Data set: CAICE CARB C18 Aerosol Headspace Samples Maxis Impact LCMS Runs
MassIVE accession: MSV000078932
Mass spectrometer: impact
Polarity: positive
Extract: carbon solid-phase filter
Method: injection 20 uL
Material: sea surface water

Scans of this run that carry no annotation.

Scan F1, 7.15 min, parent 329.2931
strong (>30%): 329.296
medium (5-30%): 132.065 141.126 145.076 146.084 148.116 171.087 243.004 263.205 271.227 282.212
weak (<5%): 135.117 145.106 149.061 150.068 153.069 159.110 163.155 184.890 205.159 240.271 267.223

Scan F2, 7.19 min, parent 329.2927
strong (>30%): 91.055 132.069 145.078 152.063 173.099 215.029 225.044 240.274 251.046 265.248 314.384 327.083
medium (5-30%): 105.035 109.100 119.061 147.089 153.092 161.079 201.143 254.221 312.101 315.245

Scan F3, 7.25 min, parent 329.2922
strong (>30%): 251.168 329.294
medium (5-30%): 95.095 105.073 107.081 107.107 111.044 119.085 121.099 137.055 138.028 140.068 145.107 149.134 151.088 184.889 195.142 195.173 221.161 223.172 240.268 269.170

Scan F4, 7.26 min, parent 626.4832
strong (>30%): 541.003 623.032 624.032 626.485
medium (5-30%): 113.099 172.978 228.987 250.915 275.177 276.184 301.194 335.005 377.167 404.856 414.977 426.902 463.832 478.988 479.325 540.021 545.359 622.037

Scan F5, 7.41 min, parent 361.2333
strong (>30%): 361.238
medium (5-30%): 48.060 97.064 99.079 107.087 129.069 145.075 157.103 175.146 191.140 216.125 225.133 238.228 257.117 257.194 263.208 276.188 294.267 299.863 305.186 345.292 349.778

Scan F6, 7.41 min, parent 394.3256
strong (>30%): 177.091 394.328
medium (5-30%): 84.961 135.079 137.129 169.083 173.010 211.152 221.126 235.129 249.113 251.133 272.946 276.829 293.932 297.286 305.214 316.181 323.206 333.206 364.269 392.233

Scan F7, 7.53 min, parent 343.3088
strong (>30%): 343.311
medium (5-30%): 105.030 106.070 119.064 132.065 145.075 154.982 163.077 172.910 201.168 214.884 217.164 220.937 245.901 269.213 273.133 276.257 296.225 301.218 325.272 327.201 341.324

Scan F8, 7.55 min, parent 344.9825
strong (>30%): 343.312
medium (5-30%): 59.082 89.960 105.033 105.068 117.050 118.061 132.061 135.121 145.079 145.100 163.080 167.113 173.103 176.805 188.234 204.886 240.144 250.210 267.240 293.217 313.186

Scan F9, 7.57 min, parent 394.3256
strong (>30%): 394.329
medium (5-30%): 131.101 131.940 132.098 135.123 151.117 199.061 228.989 295.855 305.172 305.291 332.129 339.193 343.280 345.293 360.313 361.311 392.252 392.314
weak (<5%): 149.100 153.082 177.170

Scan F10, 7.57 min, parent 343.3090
strong (>30%): 343.313
medium (5-30%): 104.989 106.034 107.085 121.068 126.066 127.118 131.056 134.027 137.102 149.091 155.108 159.134 194.143 241.199 265.186 269.213 285.126 288.097 295.226 299.278 319.044

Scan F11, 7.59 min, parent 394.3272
strong (>30%): 392.315 394.330
medium (5-30%): 111.078 113.856 135.116 139.111 148.130 149.025 152.816 155.076 207.029 236.165 251.167 273.172 274.182 284.169 291.921 304.790 337.160 360.309 360.435 392.192

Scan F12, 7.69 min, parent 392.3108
strong (>30%): 392.316
medium (5-30%): 104.992 111.045 111.965 112.059 113.104 130.072 133.105 141.954 148.126 151.105 207.137 225.050 240.147 243.174 250.179 251.183 278.227 293.207 332.118 359.190 390.298

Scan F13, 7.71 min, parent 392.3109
strong (>30%): 392.314
medium (5-30%): 95.094 114.081 149.032 165.058 168.058 179.099 191.003 205.139 207.029 224.065 225.056 226.044 227.197 228.103 248.170 249.871 251.195 283.071 285.020 299.062 358.310

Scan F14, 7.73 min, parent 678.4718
strong (>30%): 133.085 177.115 291.233 495.265 496.262 551.329 607.385 608.390 661.452 663.452 664.443 678.470
medium (5-30%): 121.064 147.076 165.091 191.140 209.116 247.205 439.206 535.307 552.328 662.460

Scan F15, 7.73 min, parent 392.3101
strong (>30%): 224.060 227.202 236.167 392.314
medium (5-30%): 116.067 125.135 142.097 151.115 164.119 185.087 193.127 208.029 209.029 223.064 226.056 282.057 286.009 299.061 300.055 301.065 321.197 374.330

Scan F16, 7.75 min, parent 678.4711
strong (>30%): 121.063 133.087 165.092 177.113 247.207 248.211 291.230 292.234 335.259 439.205 495.268 536.328 551.326 607.381 663.452 678.477
medium (5-30%): 175.098 186.997 269.003 496.268 535.308 608.389

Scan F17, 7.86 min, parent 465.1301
strong (>30%): 405.118 463.304 465.134
medium (5-30%): 87.934 112.840 127.035 175.146 186.096 207.137 244.895 273.107 320.260 351.066 353.051 368.067 377.190 381.210 405.057 406.118 407.107 408.110 415.298

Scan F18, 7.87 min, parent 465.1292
strong (>30%): 463.302
medium (5-30%): 104.988 127.038 155.101 162.926 181.122 186.089 214.139 222.964 245.203 263.163 337.159 341.044 349.054 379.136 385.235 391.236 405.113 406.112 407.114 435.116 462.384

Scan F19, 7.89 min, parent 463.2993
strong (>30%): 463.302
medium (5-30%): 156.077 337.162
weak (<5%): 125.112 127.037 131.094 148.923 153.804 172.064 216.097 219.177 220.187 232.924 262.989 311.942 318.732 355.990 380.888 385.243 395.710 396.708 405.123

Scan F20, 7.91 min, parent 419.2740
strong (>30%): 419.280
medium (5-30%): 104.991 119.086 147.118 149.027 155.064 171.116 174.084 177.128 184.893 187.001 219.099 237.180 254.982 269.116 279.203 279.250 293.140 321.202 332.209 348.177 352.162

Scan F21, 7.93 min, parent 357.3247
strong (>30%): 357.327
medium (5-30%): 96.122 97.070 105.069 106.069 121.099 137.097 145.075 147.118 161.099 172.002 201.164 205.206 215.182 233.193 254.897 268.300 280.288 297.208 309.231 324.180 355.280

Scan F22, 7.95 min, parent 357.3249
strong (>30%): 357.330
medium (5-30%): 131.081 133.106 135.121 145.073 149.127 151.159 156.118 163.071 167.106 169.096 203.176 221.126 248.960 251.212 257.117 270.265 274.238 279.212 292.233 316.234 342.332

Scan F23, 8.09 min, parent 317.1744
strong (>30%): 261.118 317.177
medium (5-30%): 132.069 133.069 143.062 144.076 147.082 153.037 190.193 199.126 213.043 231.125 247.087 259.114 260.100 261.168 262.121 273.111 274.121 274.983 299.211 301.204

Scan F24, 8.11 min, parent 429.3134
strong (>30%): 429.318
medium (5-30%): 104.991 135.081 137.925 151.169 154.930 161.132 172.945 184.896 186.994 262.985 311.296 313.231 323.123 341.129 343.178 347.290 349.236 359.153 387.153 411.333 416.002

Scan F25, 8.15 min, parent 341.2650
strong (>30%): 341.266
medium (5-30%): 90.088 104.988 105.073 107.093 109.943 134.993 149.133 151.110 185.102 187.001 189.158 210.220 217.167 221.153 231.212 249.217 251.199 257.966 277.212 291.228 327.023

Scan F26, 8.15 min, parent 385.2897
strong (>30%): 136.921 385.293
medium (5-30%): 130.848 143.075 173.070 173.135 178.140 181.093 184.888 187.147 189.130 209.120 220.969 263.240 291.237 301.154 323.145 329.197 341.126 341.152 369.123 383.309

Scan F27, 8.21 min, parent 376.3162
strong (>30%): 376.321
medium (5-30%): 77.937 102.956 115.079 119.020 166.089 171.809 197.133 211.146 235.929 249.220 257.200 271.221 293.207 294.212 297.914 311.128 315.132 318.867 341.229 343.149 374.306

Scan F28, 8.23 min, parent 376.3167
strong (>30%): 376.320
medium (5-30%): 98.974 104.994 109.104 128.947 137.092 138.140 142.146 149.097 173.138 189.171 215.138 223.207 232.927 251.214 263.205 276.217 283.282 310.909 311.197 314.937 335.195

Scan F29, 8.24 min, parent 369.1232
strong (>30%): 105.069 107.089 121.068 122.105 131.060 155.989 158.129 160.083 163.109 163.153 199.114 228.986 237.033 241.199 243.066 260.027 279.080 301.815 324.333 329.236 336.069 351.308

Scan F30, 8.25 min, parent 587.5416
strong (>30%): 587.547
medium (5-30%): 97.078 147.079 158.971 162.942 163.008 183.105 219.179 237.248 262.983 311.120 342.878 343.131 344.133 344.976 345.987 380.961 387.298 447.356 450.292 567.427 585.319

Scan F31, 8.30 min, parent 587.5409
strong (>30%): 587.544
medium (5-30%): 71.964 102.026 172.986 187.001 221.082 222.978 235.129 254.985 262.986 278.884 333.203 344.980 356.989 361.262 377.264 404.836 422.252 470.028 557.435 567.390 575.117

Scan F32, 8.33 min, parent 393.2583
strong (>30%): 393.262
medium (5-30%): 111.041 131.003 144.076 147.113 149.022 158.958 166.132 184.893 203.068 217.090 245.966 251.022 266.210 311.117 341.324 358.271 360.204 390.328 391.205 391.233 391.407

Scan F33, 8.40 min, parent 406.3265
strong (>30%): 406.330
medium (5-30%): 104.990 125.094 149.030 181.173 184.880 186.991 189.128 219.129 223.135 229.010 235.126 244.954 284.230 284.924 291.935 302.984 308.219 323.172 326.687 374.303 389.214

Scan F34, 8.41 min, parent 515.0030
strong (>30%): 186.999 269.000
medium (5-30%): 104.991 106.967 109.073 128.958 182.893 184.900 189.002 193.125 268.056 271.112 275.019 291.154 348.262 356.290 385.239 407.341 448.901 512.348 513.413 513.445

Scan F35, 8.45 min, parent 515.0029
strong (>30%): 186.996 268.998
medium (5-30%): 64.915 104.994 106.050 128.951 131.085 151.117 184.887 185.898 210.955 211.007 265.063 266.991 268.939 299.960 328.713 343.315 431.310 471.412 498.463 513.436

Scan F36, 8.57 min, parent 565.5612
strong (>30%): 282.283 299.307 310.312 311.313 327.334
medium (5-30%): 104.992 128.953 166.977 197.837 254.985 260.056 268.992 281.296 283.281 310.220 311.348 342.865 343.109 368.349 420.909 486.103 563.404

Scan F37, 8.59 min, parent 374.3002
strong (>30%): 374.305
medium (5-30%): 104.998 108.087 109.096 123.085 128.956 129.985 149.025 149.098 157.086 184.891 189.163 203.136 226.996 295.253 295.281 305.249 305.273 323.260 324.258 333.288 372.352

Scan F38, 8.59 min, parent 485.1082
strong (>30%): 485.115
medium (5-30%): 119.059 137.102 152.050 186.886 224.064 225.059 226.894 227.040 269.005 282.046 283.048 284.037 300.068 301.062 358.069 406.286 437.152 447.274 448.416 482.307 483.283

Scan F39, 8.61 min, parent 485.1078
strong (>30%): 104.998 137.095 137.134 147.089 186.991 208.027 208.184 224.067 225.051 227.042 269.002 283.266 299.059 301.062 348.288 358.094 383.173 403.270 411.362 447.289 453.388 483.436

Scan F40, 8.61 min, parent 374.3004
strong (>30%): 374.306
medium (5-30%): 98.976 109.098 121.103 128.951 129.989 175.983 185.129 187.007 203.976 212.005 219.173 222.966 263.127 287.161 303.223 316.924 331.930 339.871 354.135 357.853 371.351

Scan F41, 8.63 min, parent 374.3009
strong (>30%): 374.304
medium (5-30%): 123.083 128.949 129.986 149.132 151.972 164.111 173.109 184.889 213.020 231.933 306.247 372.348
weak (<5%): 123.112 211.997 219.173 220.145 233.191 260.046 270.975 307.225 319.282

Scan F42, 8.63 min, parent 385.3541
strong (>30%): 385.357
medium (5-30%): 96.089 104.994 107.081 111.950 126.097 135.123 145.073 159.129 180.989 187.011 219.167 222.964 238.228 246.222 249.236 296.334 307.030 315.241 317.257 323.235 369.128

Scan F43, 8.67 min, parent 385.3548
strong (>30%): 385.359
medium (5-30%): 91.033 135.118 163.076 163.140 163.158 166.084 184.886 201.132 222.165 222.966 237.214 240.971 256.127 261.048 261.257 263.241 326.263 337.282 369.133 369.141 383.352

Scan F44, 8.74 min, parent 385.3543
strong (>30%): 95.090 119.064 131.090 135.114 149.139 159.114 166.083 171.007 187.940 219.868 221.117 235.181 240.974 243.062 255.135 279.173 297.825 307.253 323.324 329.211 341.089 363.203

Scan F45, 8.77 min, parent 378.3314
strong (>30%): 378.332
medium (5-30%): 104.992 139.001 151.974 164.073 184.891 186.991 207.138 236.109 243.158 247.919 277.250 279.982 315.241 320.051 327.126 333.189 339.238 349.288 351.152 359.341 363.052

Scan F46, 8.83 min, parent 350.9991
strong (>30%): 104.992 186.998
medium (5-30%): 45.978 47.074 107.000 137.139 172.122 177.130 184.891 184.980 185.890 186.938 189.005 217.187 240.234 256.174 257.251 269.000 294.915 299.743 339.047 349.291

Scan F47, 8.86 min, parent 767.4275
strong (>30%): 685.435 686.437
medium (5-30%): 102.127 104.988 186.992 202.103 230.935 266.892 300.205 304.968 348.159 357.255 368.281 371.163 406.439 412.321 419.283 424.822 500.005 509.862 689.277 765.413

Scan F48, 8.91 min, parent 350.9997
strong (>30%): 104.991 184.891 186.996
medium (5-30%): 94.084 105.994 123.127 161.134 184.977 185.887 187.994 195.203 239.910 254.906 269.002 278.244 284.901 299.282 303.244 337.037 349.155 349.321 349.359

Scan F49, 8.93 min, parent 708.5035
strong (>30%): 495.267 551.328 552.328 607.388 608.393 663.451 664.454
medium (5-30%): 184.885 187.009 228.989 439.208 440.207 496.272 497.271 609.399 665.468 666.464
weak (<5%): 147.113 270.007 345.230 363.177 663.673

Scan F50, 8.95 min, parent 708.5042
strong (>30%): 439.202 495.266 496.270 551.328 552.330 607.390 608.390 663.455 664.453
medium (5-30%): 104.992 186.996 228.984 497.273 553.332 609.398 610.396 665.456
weak (<5%): 240.943 344.949 552.128 552.406 664.590

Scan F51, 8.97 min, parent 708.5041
strong (>30%): 495.267 551.329 607.392 663.452 664.456
medium (5-30%): 439.204 496.268 497.272 552.334 553.335 608.395 609.404 665.454
weak (<5%): 186.997 228.982 428.980 440.209 475.008 477.307 554.333 561.513 663.543

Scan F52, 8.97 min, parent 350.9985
strong (>30%): 104.993 186.998
medium (5-30%): 97.060 109.100 123.114 135.121 137.132 145.104 161.134 184.890 184.984 185.889 187.994 266.964 268.024 268.998 270.004 283.158 308.303 313.031 320.086 334.282

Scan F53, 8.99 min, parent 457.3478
strong (>30%): 457.353
medium (5-30%): 104.992 128.952 129.987 137.144 142.064 163.150 184.895 209.120 222.988 223.216 249.211 264.252 275.868 284.190 291.138 315.216 339.839 378.320 378.347 425.303 455.442

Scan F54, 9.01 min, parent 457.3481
strong (>30%): 457.351
medium (5-30%): 104.990 123.079 129.988 163.995 165.084 185.888 203.148 205.168 207.107 211.997 224.171 242.161 300.195 339.289 343.275 355.293 369.325 393.271 414.278 428.265 437.320

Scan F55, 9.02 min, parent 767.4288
strong (>30%): 685.437 686.442
medium (5-30%): 102.123 103.132 126.066 131.090 179.081 184.889 186.996 188.978 203.100 228.981 231.159 269.985 357.147 360.292 372.855 411.180 459.940 687.440 724.454 727.358

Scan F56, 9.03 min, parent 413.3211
strong (>30%): 413.325
medium (5-30%): 104.994 121.066 123.123 149.142 165.155 179.148 182.891 186.137 221.958 263.241 281.902 289.262 309.325 311.286 331.229 333.171 333.276 335.268 349.266 369.343 397.482

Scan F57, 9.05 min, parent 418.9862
strong (>30%): 171.141
medium (5-30%): 73.912 95.067 103.986 104.990 105.013 147.116 171.172 172.148 172.983 175.043 184.892 185.899 186.996 205.978 229.011 244.053 269.208 331.261 353.676 380.714 417.305

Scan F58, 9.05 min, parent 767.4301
strong (>30%): 685.436 686.439
medium (5-30%): 102.129 151.086 174.983 186.999 189.150 215.086 243.029 266.896 268.999 269.874 291.888 292.980 353.826 355.106 357.163 439.156 580.492 687.440 688.456 765.524

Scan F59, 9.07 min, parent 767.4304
strong (>30%): 685.436 686.437
medium (5-30%): 102.130 104.990 186.993 228.994 252.001 253.997 254.989 269.000 293.997 357.242 435.953 435.999 453.180 503.436 524.843 555.945 593.733 596.843 596.877 687.440

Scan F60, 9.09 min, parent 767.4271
strong (>30%): 685.434 686.436
medium (5-30%): 104.997 117.089 187.001 255.247 255.288 264.993 266.898 355.028 357.212 360.965 408.049 455.894 467.257 472.433 506.896 599.917 603.048 677.376 687.441 727.405

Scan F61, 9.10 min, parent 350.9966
strong (>30%): 104.991 186.999
medium (5-30%): 79.095 98.863 105.997 107.967 123.114 125.099 177.168 184.890 184.989 185.885 212.197 225.134 265.709 269.000 273.923 286.926 294.186 310.014 316.193 336.337

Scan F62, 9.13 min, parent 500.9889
strong (>30%): 186.996 499.424
medium (5-30%): 104.991 147.083 172.980 184.888 185.902 189.977 196.105 205.197 219.062 254.981 268.999 270.999 271.228 293.215 378.139 389.306 421.277 442.220 468.399 498.451

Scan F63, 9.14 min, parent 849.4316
strong (>30%): 685.437 686.445
medium (5-30%): 115.131 173.151 187.131 190.163 254.983 269.003 290.734 344.972 373.221 393.004 418.999 433.023 485.323 512.138 524.852 594.712 620.959 685.278 687.454 691.479
